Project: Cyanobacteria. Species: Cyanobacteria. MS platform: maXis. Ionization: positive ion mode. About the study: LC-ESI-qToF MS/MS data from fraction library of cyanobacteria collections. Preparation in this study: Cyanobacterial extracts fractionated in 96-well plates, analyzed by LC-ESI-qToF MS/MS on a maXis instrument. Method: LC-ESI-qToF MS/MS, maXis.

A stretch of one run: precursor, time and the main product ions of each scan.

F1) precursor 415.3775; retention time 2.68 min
136.977/7
141.120/9
145.104/7
177.103/6
184.239/6
219.099/100
220.104/12
221.108/7
237.104/10
238.118/7
260.919/7
263.132/8
281.933/6
285.069/6
290.110/7
293.116/7
321.047/7
340.964/8
363.956/8
377.095/12
377.142/6
413.265/6

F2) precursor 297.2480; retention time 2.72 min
65.009/5
101.001/6
102.009/6
113.069/8
128.059/5
178.090/7
179.143/5
199.996/5
208.098/7
210.130/6
219.097/100
219.165/7
220.101/18
221.123/8
237.109/18
239.151/6
239.230/7
240.984/10
261.109/6
280.092/5
295.115/9
295.149/5

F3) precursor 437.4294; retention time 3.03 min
133.012/50
155.003/49
167.948/50
191.107/85
215.084/59
221.128/50
240.966/49
259.116/54
274.153/59
276.170/51
284.968/49
308.187/49
329.166/54
363.128/62
363.175/67
387.701/51
393.248/53
402.232/95
421.221/64
434.330/83
435.225/100
435.339/69

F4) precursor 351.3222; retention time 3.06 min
119.087/26
148.084/21
157.099/23
161.058/21
169.027/21
169.097/35
170.999/21
193.080/33
214.056/20
217.082/23
218.168/21
219.137/41
272.108/27
285.175/40
305.135/28
315.195/24
317.839/25
331.186/33
333.166/20
333.201/30
349.157/28
349.197/100

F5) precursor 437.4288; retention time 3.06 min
111.045/26
119.085/27
167.067/28
183.085/31
191.137/28
193.046/27
201.089/29
219.000/28
223.142/36
242.968/26
257.195/29
293.147/27
310.115/28
320.202/37
349.161/27
362.204/32
374.161/28
389.203/31
397.219/32
403.242/27
420.217/27
435.230/100

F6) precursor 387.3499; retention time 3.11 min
125.100/65
138.970/65
142.077/65
145.098/65
159.090/68
168.105/85
179.040/73
181.124/100
199.111/81
201.039/66
213.085/73
221.111/65
230.970/80
243.189/65
249.144/69
270.179/70
279.095/84
311.192/86
312.162/66
312.186/74
335.236/74
343.155/70

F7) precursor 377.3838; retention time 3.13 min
125.093/14
135.077/20
147.077/16
159.077/14
193.049/14
193.086/20
207.144/17
208.145/15
234.116/23
245.039/14
245.123/14
261.126/14
275.181/15
288.158/17
293.139/21
294.174/16
295.187/25
316.133/14
336.666/14
347.213/14
359.216/20
375.213/100

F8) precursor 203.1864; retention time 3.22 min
103.053/39
119.088/49
133.065/41
149.098/49
155.035/46
155.053/47
155.073/45
156.078/42
161.053/50
161.142/54
162.976/58
163.059/59
163.965/38
174.078/39
178.121/100
181.101/47
182.977/43
183.082/57
183.138/53
187.150/48
201.146/39
203.186/48

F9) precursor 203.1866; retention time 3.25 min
91.059/59
95.101/54
116.970/67
124.987/46
139.003/56
141.054/71
143.083/60
145.045/65
145.935/69
147.116/67
155.016/64
155.973/55
161.099/48
162.971/100
173.126/46
180.983/49
181.064/66
182.964/52
183.136/63
187.007/55

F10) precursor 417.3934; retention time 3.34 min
121.103/48
125.092/53
157.086/46
170.121/53
204.177/52
210.110/44
217.123/43
249.111/100
255.099/44
257.154/58
262.165/48
263.210/57
275.127/44
291.155/44
339.101/94
341.094/64
360.163/43
373.919/73
375.267/44
399.223/47
401.209/65
415.208/94

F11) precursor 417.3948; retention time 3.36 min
105.066/23
123.035/24
144.023/24
157.078/26
163.117/31
192.154/32
241.192/24
245.109/38
251.975/27
270.176/24
276.887/23
285.142/32
286.145/24
302.026/27
355.211/29
364.903/27
374.203/24
375.224/24
376.404/26
387.204/25
414.292/24
415.205/100

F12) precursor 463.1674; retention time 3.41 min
140.078/20
145.102/11
166.095/16
167.091/17
241.094/12
256.230/17
336.017/18
350.041/10
352.044/15
362.948/11
363.077/11
427.959/37
428.956/38
429.959/100
430.967/41
431.958/63
432.971/18
433.978/10
446.987/10
460.293/10
460.976/29
461.225/14

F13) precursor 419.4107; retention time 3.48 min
125.089/8
130.078/8
149.023/12
152.116/7
175.076/7
180.141/7
181.103/7
194.159/7
207.029/8
217.126/8
223.104/12
239.141/7
281.122/8
303.158/7
333.169/7
341.161/7
341.192/10
342.149/7
375.219/11
387.270/7
417.224/100
417.330/8

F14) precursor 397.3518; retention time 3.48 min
109.064/50
121.059/50
125.100/50
145.088/100
155.117/65
161.102/58
164.085/60
169.121/57
177.091/49
220.112/52
229.087/49
241.040/50
246.161/50
297.171/50
298.066/61
331.188/56
337.158/56
349.213/52
349.262/69
355.252/64
377.219/69
389.164/50

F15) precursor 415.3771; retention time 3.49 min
109.027/60
145.028/60
149.059/62
161.109/57
169.100/65
179.101/57
185.134/62
188.050/74
205.121/63
209.093/60
223.139/59
233.116/81
320.242/62
341.134/100
357.188/62
359.211/58
374.166/59
379.193/87
383.202/81
396.685/59
413.189/74
413.237/81

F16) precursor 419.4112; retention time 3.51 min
75.943/11
121.100/12
136.045/11
147.084/10
149.101/10
160.050/10
160.128/11
171.080/10
171.107/13
191.041/10
204.097/11
205.127/15
222.118/11
223.097/11
258.131/11
259.173/11
278.948/11
281.136/11
374.188/10
396.241/11
407.344/13
417.219/100

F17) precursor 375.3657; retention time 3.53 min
105.071/15
123.041/12
150.065/10
167.072/10
179.067/13
191.066/16
192.073/13
226.125/23
231.137/100
232.140/14
253.176/14
254.115/23
254.153/23
255.155/21
271.168/24
313.180/14
339.191/14
340.189/10
357.204/18
358.208/15
373.198/28
373.248/10

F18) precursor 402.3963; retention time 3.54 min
97.102/56
117.030/64
135.049/54
137.089/56
151.016/54
152.045/62
157.101/72
169.017/52
172.120/56
183.031/53
187.086/74
189.157/53
215.140/62
218.089/100
219.094/52
219.136/55
253.042/57
275.140/63
278.088/52
281.176/61
341.138/53
349.144/52

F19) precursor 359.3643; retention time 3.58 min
105.070/30
123.041/29
123.079/31
127.084/32
145.067/40
165.128/95
191.067/44
203.016/32
239.182/30
241.191/31
245.158/52
255.176/30
261.216/30
281.140/44
282.686/32
299.195/61
315.193/37
321.210/41
341.208/100
342.209/35
343.221/47
357.200/98

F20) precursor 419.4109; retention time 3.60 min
127.147/13
132.019/12
167.116/15
174.969/13
175.040/12
237.109/34
272.132/13
288.196/14
295.114/12
301.232/15
335.137/12
341.168/12
342.205/26
343.218/28
361.127/13
371.189/18
373.157/12
380.008/12
401.233/21
403.246/14
417.225/100
417.909/12

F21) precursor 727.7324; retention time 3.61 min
151.035/11
161.059/7
175.080/6
187.192/6
191.067/44
191.149/7
207.065/7
235.091/6
271.165/9
272.129/6
335.115/6
338.265/12
357.192/13
371.185/6
375.214/100
376.217/34
377.223/8
378.214/6
392.185/7
417.218/8
467.251/7
577.183/7

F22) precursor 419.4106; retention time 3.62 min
99.043/12
125.138/12
138.067/11
154.083/12
221.049/13
223.091/10
224.104/10
233.077/11
238.881/11
249.114/12
253.098/16
274.089/11
319.197/10
333.200/11
341.173/11
341.204/17
343.093/11
363.164/11
363.229/19
402.237/18
403.207/14
417.226/100

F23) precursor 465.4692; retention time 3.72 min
105.075/38
112.075/26
140.113/28
183.064/32
201.110/26
206.064/30
209.088/34
219.084/28
223.095/28
248.973/28
249.143/26
263.133/31
265.105/26
293.179/26
295.155/27
313.120/31
320.197/33
337.164/45
352.140/27
387.209/65
391.166/39
463.267/100

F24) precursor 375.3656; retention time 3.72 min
139.072/6
141.092/6
149.147/5
150.069/6
179.065/6
191.067/100
192.071/11
193.080/45
205.168/6
217.124/6
231.094/6
231.135/12
232.134/6
265.118/6
295.166/5
320.364/6
322.990/6
340.197/7
342.220/7
343.229/7
357.211/11
358.215/8

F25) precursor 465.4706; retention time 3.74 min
146.038/49
180.141/43
187.116/49
191.069/37
207.067/35
239.165/42
240.081/37
247.126/66
251.115/40
265.073/43
273.078/40
279.115/43
281.136/35
287.132/40
337.123/81
388.996/34
406.197/43
447.286/38
449.220/44
449.256/57
463.272/100
463.787/40

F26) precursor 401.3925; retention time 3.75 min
127.005/33
133.068/69
136.108/33
147.040/33
153.060/48
187.089/38
189.127/55
205.082/42
225.073/34
227.041/35
229.120/35
231.106/47
237.146/39
248.135/35
248.170/42
287.207/42
289.115/43
322.068/41
347.069/47
361.198/40
397.050/38
399.215/100

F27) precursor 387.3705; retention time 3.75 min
145.071/70
170.110/57
172.122/56
174.100/59
178.971/51
180.024/55
184.093/56
185.056/56
187.069/65
193.041/50
197.064/51
222.997/51
238.149/55
239.160/86
259.165/52
292.191/57
317.202/52
329.188/51
345.229/59
372.278/52
385.186/100
385.252/91

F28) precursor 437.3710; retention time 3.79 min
128.116/47
161.099/56
187.067/50
219.101/62
221.026/49
237.106/53
247.161/49
252.135/60
255.142/50
259.085/53
291.101/100
305.174/49
319.143/49
328.232/55
331.190/54
342.208/49
361.044/49
379.144/63
379.181/79
397.197/68
403.249/97
435.239/65

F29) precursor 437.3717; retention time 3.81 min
95.081/44
145.102/44
157.121/40
165.029/53
179.042/41
188.028/48
219.027/42
222.091/48
226.184/48
239.165/55
259.126/47
287.135/40
310.137/41
322.846/46
331.201/41
354.431/40
357.213/52
403.248/90
404.250/43
435.169/74
435.250/100
435.267/98

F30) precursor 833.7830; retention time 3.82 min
237.112/9
279.211/9
357.209/9
383.195/11
388.215/10
403.248/9
415.216/11
417.223/55
418.233/9
419.241/37
420.243/17
421.245/9
423.257/9
437.194/100
438.192/33
448.266/9
453.175/13
455.205/23
471.211/8
485.292/8
613.326/9
614.233/11

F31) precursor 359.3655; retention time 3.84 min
83.950/25
137.037/24
143.070/22
162.105/24
168.103/25
169.097/33
172.044/22
175.114/22
203.140/32
233.116/22
235.140/26
241.186/31
273.104/26
283.178/29
283.202/25
289.927/25
297.160/23
301.148/32
315.198/29
319.148/29
341.259/23
357.206/100

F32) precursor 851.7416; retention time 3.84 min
282.060/5
392.105/5
419.229/7
433.218/5
435.255/10
436.220/6
436.253/5
437.193/100
438.194/25
439.202/18
441.231/5
453.159/6
454.183/5
456.016/5
497.326/5
502.214/5
532.233/5
647.817/5
684.411/6
700.215/5
711.904/5
808.034/5

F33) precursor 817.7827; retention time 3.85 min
106.041/5
207.135/5
242.120/5
249.135/5
251.090/5
263.223/5
294.153/5
362.087/5
365.107/6
383.221/5
400.196/6
401.225/15
403.246/23
404.241/20
405.257/14
408.286/5
437.192/100
438.199/38
439.194/11
453.115/5
562.298/5
815.483/7

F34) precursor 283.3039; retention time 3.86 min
130.087/20
145.140/16
147.113/18
149.130/16
159.120/17
163.121/17
204.003/17
220.124/20
221.108/18
221.955/16
223.130/16
236.093/18
236.139/19
237.144/60
239.153/30
240.112/18
247.167/16
251.160/100
252.165/38
264.088/17
265.299/19
281.129/17

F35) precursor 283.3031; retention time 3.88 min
105.064/7
116.965/8
131.078/7
133.106/12
157.066/7
162.975/8
165.162/9
167.034/7
172.109/7
173.789/9
177.107/8
183.072/8
201.163/7
214.094/7
221.179/8
233.118/7
233.155/7
237.143/43
240.166/11
251.161/100
252.168/15
272.122/8

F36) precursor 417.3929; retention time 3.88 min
97.104/33
119.083/40
127.006/38
149.088/42
177.022/35
183.128/38
188.099/43
198.102/37
203.177/44
253.121/44
269.189/35
271.125/36
273.127/33
305.139/35
312.169/44
317.202/42
343.221/37
357.220/37
379.212/41
398.200/39
415.009/33
415.203/100

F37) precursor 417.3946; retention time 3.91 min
149.103/24
153.053/24
198.093/28
200.983/25
203.143/25
204.994/26
223.037/43
227.155/24
239.158/52
244.162/29
254.050/27
295.107/27
301.140/24
306.204/26
316.076/24
333.164/25
343.111/25
351.151/27
357.183/25
375.186/35
403.246/29
415.208/100

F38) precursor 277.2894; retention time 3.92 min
111.110/6
124.940/6
127.004/14
129.050/6
145.017/7
158.063/12
159.130/6
172.091/6
179.960/8
181.128/6
185.083/7
191.149/7
198.110/7
206.029/7
217.174/11
236.151/14
239.099/6
239.159/100
245.153/23
246.163/8
247.149/6
275.157/7

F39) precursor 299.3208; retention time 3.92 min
107.046/8
117.069/11
129.072/7
131.083/7
141.054/8
145.102/8
163.029/8
167.085/7
171.119/8
185.092/11
201.183/7
220.124/9
229.175/7
239.161/100
240.166/20
241.165/12
252.214/8
256.102/9
257.251/10
265.200/8
269.124/8
279.206/8

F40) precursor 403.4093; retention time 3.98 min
115.058/12
137.058/20
141.075/11
182.082/11
218.092/11
224.118/14
224.151/12
231.172/13
236.142/11
238.060/11
255.107/12
259.168/11
267.176/11
271.167/18
278.183/16
293.253/14
307.117/11
371.187/20
373.223/11
386.251/11
398.077/12
401.226/100

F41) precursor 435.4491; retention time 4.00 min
121.098/47
122.979/46
140.011/48
150.030/54
166.025/49
195.030/46
203.095/49
215.129/47
225.037/50
231.073/46
233.061/49
239.058/55
239.162/72
257.074/46
261.109/45
271.112/46
299.153/54
314.183/47
370.346/49
417.233/49
432.753/48
433.263/100

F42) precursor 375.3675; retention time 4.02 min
144.961/9
151.035/100
152.039/16
171.072/9
173.100/9
182.055/8
187.113/10
188.118/15
189.116/8
228.143/9
229.090/8
229.117/14
230.130/9
230.166/20
231.098/47
231.133/29
231.162/12
233.100/8
259.132/9
269.148/31
357.202/12
373.195/47

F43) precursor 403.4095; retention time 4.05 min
128.068/22
134.077/24
143.087/24
171.015/25
179.060/38
205.080/25
216.069/25
217.081/23
231.146/23
236.166/24
246.196/24
247.189/26
249.126/23
263.197/22
310.158/27
326.694/28
328.253/25
363.232/23
365.206/28
385.230/29
395.461/24
401.234/100

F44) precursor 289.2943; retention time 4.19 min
133.109/45
134.115/44
144.102/46
145.099/88
147.115/46
163.187/71
165.124/55
176.037/60
193.099/53
204.149/46
204.971/54
223.149/46
230.892/47
233.136/49
241.202/51
247.071/47
248.082/44
249.140/50
273.184/75
273.220/100
287.160/51
287.214/45

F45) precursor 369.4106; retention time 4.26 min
98.032/21
100.111/14
105.072/15
169.083/23
186.806/14
213.098/22
223.167/22
253.174/21
254.184/51
269.167/19
277.177/26
283.184/28
289.179/25
295.186/100
296.190/30
333.129/17
347.195/14
351.251/32
352.254/32
364.215/15
365.165/22
367.240/16

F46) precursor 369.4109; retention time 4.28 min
157.079/9
165.093/11
173.095/12
225.145/12
253.181/8
254.187/17
265.176/16
277.180/31
281.166/10
289.181/12
290.179/11
291.203/13
294.187/11
295.189/100
296.192/26
311.178/11
321.209/18
325.000/9
346.688/12
351.253/14
365.173/9
367.248/11

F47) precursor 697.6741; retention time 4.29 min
224.143/11
225.150/16
225.249/10
293.189/11
295.185/24
315.130/10
330.250/9
349.200/43
353.183/12
357.217/16
369.260/77
370.262/14
371.181/100
371.231/11
372.183/26
375.211/16
401.228/9
421.199/10
461.186/10
505.297/12
614.339/10
639.063/10

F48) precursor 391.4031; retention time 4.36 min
107.052/94
115.075/68
123.086/66
129.066/74
131.086/68
142.077/69
159.075/75
164.085/68
167.022/69
209.097/94
241.156/69
261.175/72
277.072/72
279.156/85
289.123/91
306.150/78
312.173/72
323.159/77
329.166/100
330.171/69
333.201/77
389.226/74

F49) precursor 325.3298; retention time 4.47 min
111.119/49
137.054/55
147.084/63
147.116/62
171.125/62
179.041/59
187.119/62
199.179/49
212.120/50
213.080/49
225.128/61
241.212/61
248.236/60
261.226/50
277.175/100
283.055/54
283.156/52
285.282/80
291.173/59
310.170/60
311.253/57
323.182/60

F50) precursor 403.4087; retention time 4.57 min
99.041/21
109.093/20
122.947/22
123.117/20
133.967/23
139.039/20
155.093/22
158.972/20
165.086/20
171.810/24
177.055/29
221.120/52
222.122/21
230.104/26
232.133/22
257.107/20
289.075/19
341.672/23
354.927/21
401.129/19
401.224/100
401.292/28

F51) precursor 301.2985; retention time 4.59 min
116.029/53
131.087/63
141.066/40
145.097/100
146.101/56
160.917/46
173.137/30
191.133/44
201.158/54
227.155/48
229.157/38
238.905/50
239.170/53
245.139/39
251.144/59
251.210/48
254.904/52
255.164/35
267.280/43
278.112/49
301.295/43

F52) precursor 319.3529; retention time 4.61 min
117.062/13
135.003/12
162.976/11
165.088/12
189.136/11
193.094/15
197.157/12
203.013/13
203.141/12
215.173/11
231.915/11
242.155/14
253.192/11
257.985/12
258.282/12
277.217/13
279.242/11
300.212/11
301.215/100
303.217/18
317.159/11
317.210/52

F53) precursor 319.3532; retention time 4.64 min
113.044/10
125.094/9
133.105/9
140.069/8
145.103/9
177.132/9
192.169/10
200.862/8
205.191/9
224.784/9
235.135/9
239.174/9
239.916/10
242.171/10
278.229/9
299.196/12
300.193/9
300.232/9
301.213/100
302.215/38
303.205/9
317.209/45

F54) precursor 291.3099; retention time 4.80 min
100.077/19
109.064/16
116.108/20
131.079/22
158.113/18
159.113/18
160.131/37
190.149/21
190.995/24
205.119/22
220.931/25
229.172/21
230.001/17
231.173/17
250.262/22
250.857/17
251.005/19
251.130/20
257.187/21
273.222/40
275.210/28
289.178/100

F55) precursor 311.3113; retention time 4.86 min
97.105/6
100.038/6
149.093/6
161.102/8
164.124/6
165.967/6
167.104/6
175.120/8
184.989/7
195.143/6
201.136/7
202.094/7
208.881/6
211.136/9
224.030/6
229.207/8
277.221/6
293.149/6
293.210/100
293.269/6
294.214/21
295.214/7

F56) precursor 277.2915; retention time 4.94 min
91.055/9
106.910/12
107.085/9
111.041/13
137.059/100
138.062/10
147.089/10
149.091/13
151.072/10
157.106/10
179.109/14
181.117/10
186.130/9
190.007/9
201.941/10
203.178/19
203.933/9
231.172/33
237.092/9
241.172/9
249.183/15
275.095/9

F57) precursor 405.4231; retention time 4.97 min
111.039/28
111.109/25
147.078/25
171.078/26
204.113/28
213.110/25
214.122/26
226.177/25
237.110/29
259.186/24
292.258/31
315.233/25
339.151/25
359.268/34
361.201/24
365.144/30
375.193/27
379.188/34
381.230/26
386.253/28
403.248/100
403.322/24

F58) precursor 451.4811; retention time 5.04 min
96.096/52
117.072/42
122.097/57
139.073/39
182.078/47
189.865/41
231.153/49
233.057/39
246.129/48
263.035/47
293.961/47
318.233/56
324.242/44
357.181/43
367.250/57
373.234/46
375.185/39
414.272/43
421.307/47
435.286/51
445.952/39
449.289/100

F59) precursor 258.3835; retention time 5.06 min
95.086/57
96.018/68
100.932/60
110.949/73
116.087/53
121.123/52
127.105/49
130.090/56
179.070/64
188.106/100
200.082/71
204.141/70
208.094/64
218.948/84
219.098/57
220.211/53
224.102/74
236.952/82
242.100/51
256.139/60
256.203/57
256.269/68

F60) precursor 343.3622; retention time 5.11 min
109.098/63
131.086/39
133.084/37
137.062/37
145.067/40
164.012/34
219.058/37
219.176/36
233.224/49
240.227/36
247.135/35
249.973/35
254.130/34
255.209/37
265.268/40
267.160/42
274.054/37
301.209/51
325.215/96
326.259/51
327.239/45
341.198/100

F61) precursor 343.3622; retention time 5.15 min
147.104/3
157.089/2
174.098/3
175.141/2
179.094/2
183.155/2
192.104/4
225.143/3
240.181/3
243.930/2
277.172/4
286.230/2
291.126/2
301.010/2
301.206/3
323.200/3
323.733/3
324.211/3
325.213/100
326.215/26
327.220/3
341.208/4

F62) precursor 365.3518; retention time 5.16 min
121.069/26
139.056/23
144.983/25
151.142/24
153.976/27
155.101/26
229.122/27
239.180/24
244.104/23
255.220/25
263.073/25
265.133/22
284.138/29
291.139/32
304.242/37
325.174/23
347.189/35
347.262/32
348.204/22
363.155/38
363.207/62
363.254/100

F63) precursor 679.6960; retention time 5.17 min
325.216/18
341.181/65
342.181/28
343.180/10
343.224/51
344.228/17
345.231/9
347.193/8
357.143/17
357.199/21
359.189/100
360.193/21
363.246/12
365.204/12
377.196/28
378.203/17
383.170/8
546.362/9
643.402/18
644.402/17
661.411/9
677.453/10
